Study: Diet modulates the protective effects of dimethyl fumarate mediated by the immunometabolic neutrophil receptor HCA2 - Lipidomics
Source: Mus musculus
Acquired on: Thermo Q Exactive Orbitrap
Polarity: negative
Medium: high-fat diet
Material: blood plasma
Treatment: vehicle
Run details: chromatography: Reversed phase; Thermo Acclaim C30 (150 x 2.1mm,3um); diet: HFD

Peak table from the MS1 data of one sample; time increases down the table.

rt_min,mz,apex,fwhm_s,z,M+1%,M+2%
11.91,853.582,1.1e5,49,-,-,-
11.96,704.562,6.2e5,20,1,43,9
11.96,906.586,2.1e5,15,1,62,-
11.96,878.555,2.0e5,15,1,62,-
11.96,686.575,1.8e5,11,-,-,-
11.96,438.099,1.3e5,28,-,-,-
11.96,640.569,1.3e5,11,-,-,-
11.96,1576.191,1.1e5,17,1,89,75
11.96,1645.194,1.1e5,30,-,-,-
11.96,1050.540,9.4e4,23,-,-,-
11.96,1042.561,8.4e4,17,-,-,-
11.96,1036.532,7.4e4,16,-,-,-
11.96,1119.533,6.6e4,21,-,-,-
11.96,1110.548,6.0e4,16,-,-,-
11.96,2010.143,5.8e4,21,-,-,-
11.96,1727.180,4.8e4,15,-,-,-
12.01,1128.559,4.0e5,29,1,67,-
12.01,908.641,2.8e5,19,1,73,24
12.01,784.589,2.3e5,17,-,-,-
12.01,832.570,2.0e5,14,1,64,-
12.01,900.553,1.6e5,17,1,51,-
12.01,1671.210,1.5e5,27,-,-,-
12.01,1806.186,1.4e5,30,1,73,56
12.01,1602.206,1.4e5,17,1,97,68
12.01,892.647,1.2e5,16,1,59,-
12.01,1739.196,1.2e5,27,1,76,-
12.01,1131.537,1.2e5,21,1,48,-
12.01,1712.173,1.2e5,14,1,79,58
12.01,1680.221,1.1e5,11,1,93,78
12.01,968.544,1.1e5,19,1,60,-
12.01,840.659,9.8e4,11,-,-,-
12.01,1672.191,9.6e4,16,1,69,-
12.01,1077.563,8.5e4,21,-,-,-
12.01,1816.198,8.4e4,14,1,93,90
12.01,1942.147,7.9e4,13,1,80,58
12.01,1748.211,7.8e4,11,1,93,99
12.01,991.575,7.4e4,27,-,-,-
12.01,916.541,6.9e4,18,-,-,-
12.01,850.562,6.1e4,24,-,-,-
12.01,1849.145,5.8e4,17,1,99,-
12.01,1400.510,5.7e4,18,-,-,-
12.01,1126.547,5.5e4,24,-,-,-
12.01,2022.144,5.4e4,14,-,-,-
12.01,1536.199,5.2e4,11,-,-,-
12.01,1104.523,4.9e4,16,-,-,-
12.01,2078.120,4.8e4,15,-,-,-
12.05,858.586,7.3e5,18,1,56,16
12.05,752.563,6.8e5,13,1,47,12
12.05,1466.876,6.3e5,16,1,76,38
12.05,926.571,5.9e5,21,1,53,18
12.05,1004.586,5.6e5,15,1,64,24
12.05,808.588,4.5e5,18,1,49,-
12.05,994.558,4.2e5,21,1,57,18
12.05,1072.573,3.7e5,15,1,51,27
12.05,1196.547,2.5e5,32,1,59,-
12.05,1264.533,1.6e5,28,1,62,-
12.05,674.515,1.4e5,12,-,-,-
12.05,815.633,1.4e5,13,-,-,-
12.05,1332.521,1.0e5,24,1,53,-
12.05,820.552,9.4e4,10,-,-,-
12.05,1875.166,8.4e4,19,1,74,-
12.05,1238.519,8.2e4,40,1,62,-
12.05,1781.163,7.7e4,17,-,-,-
12.05,1534.863,7.5e4,10,-,-,-
12.05,1886.167,7.0e4,23,-,-,-
12.05,1614.210,6.6e4,13,1,111,-
12.05,804.615,6.5e4,13,-,-,-
12.05,1884.185,6.5e4,11,-,-,-
12.05,1952.170,6.4e4,11,-,-,-
12.05,956.533,6.2e4,18,-,-,-
12.05,984.533,5.1e4,18,-,-,-
12.05,976.631,4.7e4,18,-,-,-
12.05,782.570,4.5e4,13,-,-,-
12.05,1985.119,4.0e4,15,-,-,-
12.10,1062.545,3.2e5,21,1,56,19
12.10,1140.562,2.4e5,18,1,59,-
12.10,1208.549,1.7e5,18,1,55,-
12.10,1198.519,1.4e5,21,1,62,-
12.10,1276.538,1.0e5,15,1,56,-
12.10,762.543,7.2e4,10,-,-,-
12.10,786.615,7.0e4,10,-,-,-
12.10,888.541,6.8e4,13,-,-,-
12.10,1186.515,6.1e4,21,-,-,-
12.10,740.608,5.3e4,10,-,-,-
12.10,1024.523,4.3e4,18,-,-,-
12.14,1130.531,2.1e5,18,-,-,-
12.14,905.679,1.6e5,12,1,56,-
12.14,1266.506,9.7e4,21,1,65,-
12.14,1058.559,8.0e4,27,-,-,-
12.14,876.660,7.5e4,9,-,-,-
12.14,1344.526,5.7e4,12,1,67,-
12.14,855.658,4.1e4,9,-,-,-
12.18,860.546,3.5e5,15,1,60,-
12.18,928.533,2.1e5,13,1,60,-
12.18,996.521,1.4e5,9,1,70,-
12.18,889.585,1.1e5,21,1,51,-
12.18,1064.505,1.0e5,9,-,-,-
12.18,772.634,9.4e4,13,-,-,-
12.18,730.543,7.2e4,13,-,-,-
12.18,1079.535,5.0e4,12,-,-,-
12.18,940.549,4.8e4,18,-,-,-
12.18,316.948,4.5e4,18,-,-,-
12.21,768.558,5.8e5,16,1,46,-
12.21,768.520,2.1e5,13,1,46,-
12.21,1184.489,1.1e5,10,-,-,-
12.21,588.900,9.8e4,18,-,-,-
12.21,952.589,9.4e4,10,1,70,-
12.21,520.912,8.9e4,15,-,-,-
12.21,885.605,8.5e4,15,-,-,-
12.21,836.545,8.4e4,10,-,-,-
12.21,904.494,7.7e4,10,-,-,-
12.21,836.508,7.6e4,10,-,-,-
12.21,1171.534,7.4e4,27,-,-,-
12.21,1020.578,7.4e4,10,1,74,-
12.21,656.888,6.4e4,10,-,-,-
12.21,1088.564,5.4e4,10,1,77,-
12.21,452.924,4.1e4,10,-,-,-
12.21,1374.493,3.9e4,10,-,-,-
12.26,912.539,5.6e5,14,1,54,-
12.26,980.527,4.3e5,14,1,53,-
12.26,1048.515,3.0e5,14,1,49,-
12.26,1116.502,2.0e5,10,-,-,-
12.26,756.594,1.1e5,23,-,-,-
12.31,834.569,6.4e5,18,1,54,-
12.31,786.568,6.3e5,18,1,50,-
12.31,866.631,6.0e5,21,1,62,-
12.31,738.511,2.7e5,14,1,46,-
12.31,956.678,2.1e5,14,1,65,-
12.31,902.562,1.5e5,18,1,49,-
12.31,970.552,9.9e4,23,1,46,-
12.31,854.557,9.7e4,14,-,-,-
12.31,1038.540,9.6e4,26,1,48,-
12.31,934.618,8.6e4,18,1,60,-
12.31,1020.731,3.9e4,19,-,-,-
12.37,814.600,4.9e5,19,1,50,-
12.37,1048.573,4.9e5,23,-,-,-
12.37,976.590,3.3e5,21,1,49,21
12.37,1044.577,2.2e5,23,1,53,18
12.37,726.547,2.2e5,19,-,-,-
12.37,1522.902,1.5e5,13,1,94,-
12.37,1252.535,1.4e5,23,-,-,-
12.37,1112.563,1.3e5,23,-,-,-
12.37,1180.551,8.4e4,21,-,-,-
12.37,971.499,5.4e4,21,-,-,-
12.37,459.328,4.0e4,38,-,-,-
12.41,954.510,7.3e5,15,1,57,-
12.41,822.604,6.5e5,18,1,52,11
12.41,1616.866,6.4e5,18,1,80,43
12.41,908.603,6.1e5,21,1,49,16
12.41,780.594,4.7e5,19,1,54,18
12.41,1481.393,4.2e5,9,1,66,-
12.41,982.694,4.0e5,13,1,62,-
12.41,1022.498,3.8e5,18,1,56,15
12.41,764.527,3.4e5,13,1,53,-
12.41,1515.385,3.2e5,9,-,-,-
12.41,1550.155,2.7e5,13,1,92,-
12.41,2280.492,2.4e5,9,1,120,72
12.41,870.670,2.2e5,9,-,-,-
12.41,1618.141,1.9e5,13,-,-,-
12.41,808.507,1.8e5,15,1,39,-
12.41,835.525,1.8e5,13,-,-,-
12.41,824.664,1.8e5,9,-,-,-
12.41,1090.484,1.7e5,18,1,60,-
12.41,1588.169,1.7e5,13,1,118,74
12.41,2318.504,1.6e5,12,1,132,88
12.41,1686.132,1.6e5,13,1,84,-
12.41,1583.374,1.5e5,9,-,-,-
12.41,1656.149,1.5e5,19,1,70,55
12.41,1682.237,1.3e5,12,1,95,-
12.41,896.641,1.2e5,20,-,-,-
12.41,870.550,1.2e5,21,1,48,-
12.41,1050.679,1.1e5,13,-,-,-
12.41,1725.141,1.1e5,19,1,55,-
12.41,1562.897,1.1e5,12,1,103,-
12.41,876.495,1.1e5,15,-,-,-
12.41,378.154,1.0e5,38,-,-,-
12.41,1163.256,1.0e5,9,-,-,-
12.41,862.559,9.8e4,13,-,-,-
12.41,1754.119,9.8e4,13,-,-,-
12.41,2348.480,9.6e4,12,1,142,-
12.41,1712.216,9.5e4,15,-,-,-
12.41,1644.230,9.0e4,15,-,-,-
12.41,1546.159,8.6e4,13,-,-,-
12.41,944.480,8.3e4,15,-,-,-
12.41,2387.498,8.3e4,12,-,-,-
12.41,1721.255,7.3e4,12,-,-,-
12.41,1793.131,6.8e4,16,-,-,-
12.41,756.557,6.8e4,19,-,-,-
12.41,861.598,6.6e4,21,1,64,-
12.41,339.201,6.6e4,47,-,-,-
12.41,311.169,6.4e4,51,-,-,-
12.41,1640.224,6.2e4,13,1,137,-
12.41,1008.575,5.7e4,24,-,-,-
12.41,903.513,5.7e4,19,-,-,-
12.41,948.494,5.5e4,13,-,-,-
12.41,294.180,5.5e4,34,-,-,-
12.41,854.630,5.2e4,13,-,-,-
12.41,315.042,4.9e4,42,-,-,-
12.41,1065.561,4.4e4,21,-,-,-
12.41,1886.200,4.0e4,15,-,-,-
